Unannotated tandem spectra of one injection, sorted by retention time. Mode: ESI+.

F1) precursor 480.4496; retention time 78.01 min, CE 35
338.2955:100 337.2667:11 462.2025:7 463.2873:1

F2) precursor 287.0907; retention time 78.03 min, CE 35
202.9700:100 200.9582:3 215.0244:2

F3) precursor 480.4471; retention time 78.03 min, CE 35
338.2960:100 337.4150:14 462.4259:5 461.8160:1

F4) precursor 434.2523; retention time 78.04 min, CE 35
272.1243:100 416.2017:74 271.1314:59 348.3206:18 343.7633:15 416.8839:14 213.1091:13 324.2365:12 373.4062:12 310.2063:12

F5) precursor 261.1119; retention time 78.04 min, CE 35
204.9622:100 243.2557:1 219.1827:1 246.1191:1 193.0078:1 253.8834:1 145.0728:1

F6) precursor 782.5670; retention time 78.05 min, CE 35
652.2159:100 766.1179:97 519.4127:83 724.4698:74 535.9614:55 737.7933:45 612.7314:38 531.1534:38 489.5208:38 542.1747:36

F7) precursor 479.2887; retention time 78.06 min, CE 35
338.2811:100 462.3246:5

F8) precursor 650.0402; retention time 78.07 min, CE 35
631.3970:100 271.1210:86 632.4585:55 591.3448:39 517.1346:37 614.1752:37 625.8622:35 573.7514:29 576.5504:29 469.1589:27

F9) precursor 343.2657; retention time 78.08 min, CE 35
325.1920:100 307.2556:3 314.3607:2 301.2092:1 297.2416:1

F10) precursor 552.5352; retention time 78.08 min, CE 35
535.1576:100 345.2676:71 509.1725:68 511.1317:62 534.4397:55 421.4612:49 491.7696:49 420.2209:43 451.0350:40 516.6758:39

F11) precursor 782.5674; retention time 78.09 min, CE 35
502.3654:100 520.4103:67 764.2422:47 620.6894:46 754.8172:40 747.0850:34 403.3942:34 413.2134:26 690.3900:24 616.1232:19

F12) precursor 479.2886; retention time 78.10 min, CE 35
338.3007:100 337.4709:15 462.2345:6

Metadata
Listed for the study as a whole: Petroselinum crispum, blank sample
Mass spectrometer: LTQ-FT (Thermo Fisher Scientific)
Run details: cultivar: Paramount; treatment: greenhouse grown, 15N labeled; organism: Petroselinum crispum
Study: LC-MS analysis of parsley
